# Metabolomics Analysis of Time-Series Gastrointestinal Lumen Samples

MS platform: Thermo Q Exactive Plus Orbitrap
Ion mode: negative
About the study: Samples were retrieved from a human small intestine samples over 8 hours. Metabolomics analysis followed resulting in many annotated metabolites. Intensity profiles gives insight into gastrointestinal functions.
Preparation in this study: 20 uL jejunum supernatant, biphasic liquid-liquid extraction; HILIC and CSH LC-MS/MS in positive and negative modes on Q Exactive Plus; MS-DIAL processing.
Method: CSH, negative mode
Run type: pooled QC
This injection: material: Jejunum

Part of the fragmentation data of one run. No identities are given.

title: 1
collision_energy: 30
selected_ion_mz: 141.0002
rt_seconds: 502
mz: [86.4442, 121.7318]
intensity: [100, 90]

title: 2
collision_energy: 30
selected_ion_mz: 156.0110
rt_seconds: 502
mz: [78.9718, 79.9795, 92.0490, 156.0110]
intensity: [1, 2, 49, 100]

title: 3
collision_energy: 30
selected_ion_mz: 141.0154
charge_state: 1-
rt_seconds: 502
mz: [75.9881, 82.4987, 135.4612]
intensity: [100, 78, 85]

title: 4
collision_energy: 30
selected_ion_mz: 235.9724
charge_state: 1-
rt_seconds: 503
mz: [191.9823, 208.9499, 217.9100, 235.9746]
intensity: [100, 34, 28, 56]

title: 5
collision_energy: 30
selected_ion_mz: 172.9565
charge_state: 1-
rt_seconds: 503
mz: [154.9459, 172.9565]
intensity: [100, 20]

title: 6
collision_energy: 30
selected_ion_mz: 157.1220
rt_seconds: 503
mz: [75.0071, 89.0226, 93.0522, 98.9377, 113.0958, 113.9247, 157.1219]
intensity: [17, 8, 8, 21, 3, 74, 100]

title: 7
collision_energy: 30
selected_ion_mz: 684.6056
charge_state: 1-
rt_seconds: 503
mz: [75.0268, 76.3202, 92.5789, 97.4733, 149.3188, 179.4067, 188.7200, 202.1974, 234.9669]
intensity: [81, 100, 86, 79, 82, 94, 91, 98, 88]

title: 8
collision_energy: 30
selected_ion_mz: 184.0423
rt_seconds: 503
mz: [76.9684, 94.9791, 166.0316, 182.0265, 184.0422]
intensity: [5, 4, 11, 2, 100]

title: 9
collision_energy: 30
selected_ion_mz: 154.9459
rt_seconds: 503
mz: [72.9915, 143.0627, 144.1021, 154.9458]
intensity: [8, 1, 1, 100]

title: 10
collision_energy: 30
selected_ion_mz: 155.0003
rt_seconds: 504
mz: [72.9915, 94.9787]
intensity: [100, 9]

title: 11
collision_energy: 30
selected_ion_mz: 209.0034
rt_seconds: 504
mz: [100.8767, 126.9997, 135.0930, 141.0153, 154.9459, 166.9833, 191.0556, 201.0779]
intensity: [5, 100, 5, 12, 9, 6, 10, 8]

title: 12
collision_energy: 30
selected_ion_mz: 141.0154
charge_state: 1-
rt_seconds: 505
mz: [83.0280, 111.3614, 121.4768, 134.5670]
intensity: [82, 95, 100, 95]

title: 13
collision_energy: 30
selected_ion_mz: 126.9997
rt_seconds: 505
mz: [79.0964, 82.6217, 89.4941, 122.6600]
intensity: [76, 72, 71, 100]

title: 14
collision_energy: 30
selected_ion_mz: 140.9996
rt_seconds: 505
mz: [99.0048, 131.0336]
intensity: [100, 98]

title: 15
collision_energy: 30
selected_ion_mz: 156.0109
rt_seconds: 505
mz: [78.9719, 79.9795, 92.0490, 97.9139, 110.8491, 149.9820, 150.9422, 156.0110]
intensity: [2, 2, 45, 1, 1, 1, 1, 100]

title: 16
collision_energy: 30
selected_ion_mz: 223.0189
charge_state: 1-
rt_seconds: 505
mz: [99.0045, 141.0154, 141.0517]
intensity: [5, 100, 4]

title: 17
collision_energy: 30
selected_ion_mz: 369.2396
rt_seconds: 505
mz: [97.7093, 101.8263, 202.9215, 312.6215, 351.7364]
intensity: [92, 76, 100, 83, 87]

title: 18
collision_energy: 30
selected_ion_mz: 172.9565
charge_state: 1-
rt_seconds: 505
mz: [76.9685, 154.9459, 172.9566]
intensity: [2, 100, 20]

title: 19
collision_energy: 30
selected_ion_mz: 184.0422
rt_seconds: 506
mz: [76.9686, 87.0065, 92.0000, 94.9790, 166.0314, 182.0253, 184.0422]
intensity: [5, 1, 1, 2, 12, 2, 100]

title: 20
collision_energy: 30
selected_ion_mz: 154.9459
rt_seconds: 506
mz: [72.3952, 72.9914, 154.9458]
intensity: [1, 11, 100]

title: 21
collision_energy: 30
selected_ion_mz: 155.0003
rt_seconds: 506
mz: [72.9916, 79.9411, 94.9790, 155.0007]
intensity: [100, 11, 9, 11]

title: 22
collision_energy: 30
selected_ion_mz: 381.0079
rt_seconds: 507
mz: [155.8148, 168.1748, 174.9912, 179.8098, 217.0018, 217.0395, 361.1303]
intensity: [3, 3, 6, 3, 100, 13, 3]

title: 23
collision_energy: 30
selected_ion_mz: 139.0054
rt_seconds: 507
mz: [75.4454, 96.9585, 99.4964, 105.3999, 127.1342, 131.4735, 139.0056]
intensity: [4, 100, 4, 3, 3, 3, 29]

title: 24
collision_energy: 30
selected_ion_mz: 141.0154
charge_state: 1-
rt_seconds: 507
mz: [70.4616, 90.1650, 117.6084]
intensity: [71, 100, 73]

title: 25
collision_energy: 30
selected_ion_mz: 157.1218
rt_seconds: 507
mz: [75.0072, 89.0227, 93.0523, 98.9377, 113.0955, 113.9246, 157.1219]
intensity: [22, 5, 4, 22, 5, 91, 100]

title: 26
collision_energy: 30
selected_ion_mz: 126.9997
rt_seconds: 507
mz: [126.9038]
intensity: [100]

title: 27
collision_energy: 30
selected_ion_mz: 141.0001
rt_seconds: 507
mz: [70.2779, 73.3306, 105.1119, 106.3544, 124.2301, 127.5803]
intensity: [88, 88, 100, 89, 95, 89]

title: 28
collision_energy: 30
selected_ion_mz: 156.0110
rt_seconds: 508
mz: [78.9717, 79.9794, 92.0490, 156.0110]
intensity: [2, 2, 44, 100]

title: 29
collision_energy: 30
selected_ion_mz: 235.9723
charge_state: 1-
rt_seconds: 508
mz: [191.9828, 208.9484, 215.9123, 216.2557, 235.9727]
intensity: [100, 22, 19, 14, 31]

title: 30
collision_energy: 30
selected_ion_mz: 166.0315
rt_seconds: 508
mz: [164.0162]
intensity: [100]

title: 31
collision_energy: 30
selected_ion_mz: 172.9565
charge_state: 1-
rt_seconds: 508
mz: [154.9458, 172.9565]
intensity: [100, 19]

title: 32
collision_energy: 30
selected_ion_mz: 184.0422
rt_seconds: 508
mz: [76.9684, 78.9841, 94.9791, 157.8095, 166.0313, 182.0260, 184.0422]
intensity: [6, 1, 2, 1, 11, 1, 100]

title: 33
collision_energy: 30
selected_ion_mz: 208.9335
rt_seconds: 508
mz: [76.9686, 106.9629, 126.9998, 129.0727, 141.0158, 166.9824, 191.0557]
intensity: [5, 5, 100, 4, 21, 6, 6]

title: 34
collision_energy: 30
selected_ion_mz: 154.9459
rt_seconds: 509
mz: [72.9915, 112.8265, 154.9458]
intensity: [11, 1, 100]

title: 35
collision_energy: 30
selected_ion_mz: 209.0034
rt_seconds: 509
mz: [78.9577, 120.0546, 126.9996, 127.0362, 136.1464, 141.0155, 172.9562, 191.0551]
intensity: [7, 5, 100, 6, 5, 20, 6, 6]

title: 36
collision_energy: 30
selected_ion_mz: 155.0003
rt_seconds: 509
mz: [72.9915, 73.0279, 82.9510]
intensity: [100, 11, 7]

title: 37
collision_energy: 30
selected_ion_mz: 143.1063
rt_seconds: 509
mz: [91.9195, 143.1064]
intensity: [16, 100]

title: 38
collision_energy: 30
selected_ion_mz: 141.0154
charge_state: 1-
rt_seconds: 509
mz: [94.0291, 97.3032, 115.8232, 121.4900]
intensity: [100, 88, 83, 89]

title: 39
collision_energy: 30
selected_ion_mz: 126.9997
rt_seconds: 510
mz: [77.5102, 83.5211, 99.1786, 101.7550, 109.8762, 123.5104, 124.9751]
intensity: [100, 82, 98, 84, 87, 88, 80]

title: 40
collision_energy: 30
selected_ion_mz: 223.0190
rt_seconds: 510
mz: [99.0048, 141.0154, 141.0513]
intensity: [4, 100, 2]

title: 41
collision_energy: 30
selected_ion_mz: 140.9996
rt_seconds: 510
mz: [82.9195, 118.7421, 127.6824]
intensity: [100, 100, 93]

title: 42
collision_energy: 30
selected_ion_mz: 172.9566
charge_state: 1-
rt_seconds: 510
mz: [154.9459, 172.9565]
intensity: [100, 20]

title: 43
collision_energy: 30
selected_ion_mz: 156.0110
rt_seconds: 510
mz: [78.9718, 79.9796, 92.0490, 114.0916, 116.1552, 156.0110]
intensity: [4, 2, 54, 1, 1, 100]

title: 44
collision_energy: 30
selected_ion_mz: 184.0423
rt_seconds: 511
mz: [76.9685, 94.9790, 120.8712, 164.0151, 166.0313, 182.0273, 184.0422]
intensity: [6, 5, 1, 1, 11, 2, 100]

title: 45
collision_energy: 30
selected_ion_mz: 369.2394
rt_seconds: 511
mz: [73.5197, 96.9780, 102.3593, 148.3319, 148.5249, 254.9053, 321.5086, 343.5712]
intensity: [81, 70, 97, 88, 81, 94, 83, 100]

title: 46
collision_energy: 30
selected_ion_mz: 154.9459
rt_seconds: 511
mz: [72.9915, 73.0279, 94.9792, 128.8436, 154.9459]
intensity: [10, 1, 1, 1, 100]

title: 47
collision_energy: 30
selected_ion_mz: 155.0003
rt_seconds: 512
mz: [72.9916, 73.0280, 139.1758]
intensity: [100, 16, 8]

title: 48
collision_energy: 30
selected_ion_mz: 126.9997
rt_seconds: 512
mz: [86.5557, 95.3261, 109.2125]
intensity: [100, 84, 86]

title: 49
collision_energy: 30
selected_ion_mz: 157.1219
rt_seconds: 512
mz: [75.0072, 89.0230, 93.0523, 98.9375, 113.0955, 113.9247, 135.9063, 157.1219]
intensity: [17, 3, 8, 22, 8, 68, 2, 100]

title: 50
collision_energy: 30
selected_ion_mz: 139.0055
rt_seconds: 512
mz: [74.9072, 96.9586, 134.9787, 139.0057]
intensity: [4, 100, 4, 25]

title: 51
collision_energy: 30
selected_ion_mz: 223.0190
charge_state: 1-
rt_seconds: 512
mz: [99.0047, 141.0154, 141.0510]
intensity: [5, 100, 4]

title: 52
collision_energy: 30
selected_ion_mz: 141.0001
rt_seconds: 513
mz: [105.4945, 134.7549]
intensity: [100, 93]

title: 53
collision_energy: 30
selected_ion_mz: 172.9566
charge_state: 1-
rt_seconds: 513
mz: [154.9459, 172.9565]
intensity: [100, 20]

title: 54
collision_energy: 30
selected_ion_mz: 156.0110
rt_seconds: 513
mz: [78.9717, 79.9796, 92.0490, 156.0110]
intensity: [1, 4, 48, 100]

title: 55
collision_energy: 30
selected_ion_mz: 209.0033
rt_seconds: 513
mz: [76.9685, 126.9998, 141.0152, 154.9466, 197.8375]
intensity: [6, 100, 18, 6, 23]

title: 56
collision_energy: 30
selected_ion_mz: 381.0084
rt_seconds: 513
mz: [174.9916, 217.0018, 217.0384, 307.0273, 332.6584]
intensity: [16, 100, 7, 3, 4]

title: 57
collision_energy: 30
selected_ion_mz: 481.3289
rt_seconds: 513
mz: [77.9525, 126.9998, 198.2172, 288.8277, 391.2371, 395.1617]
intensity: [49, 75, 52, 49, 100, 57]

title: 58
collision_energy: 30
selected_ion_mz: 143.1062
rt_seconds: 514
mz: [100.7278, 124.2818, 143.1067]
intensity: [19, 18, 100]

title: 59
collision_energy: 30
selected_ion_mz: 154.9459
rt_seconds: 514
mz: [72.9915, 73.0276, 106.4622, 154.9458]
intensity: [9, 1, 1, 100]

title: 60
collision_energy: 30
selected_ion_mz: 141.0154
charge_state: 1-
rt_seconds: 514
mz: [82.9883, 92.0875, 101.3407, 110.0258, 122.5317]
intensity: [86, 100, 93, 87, 88]
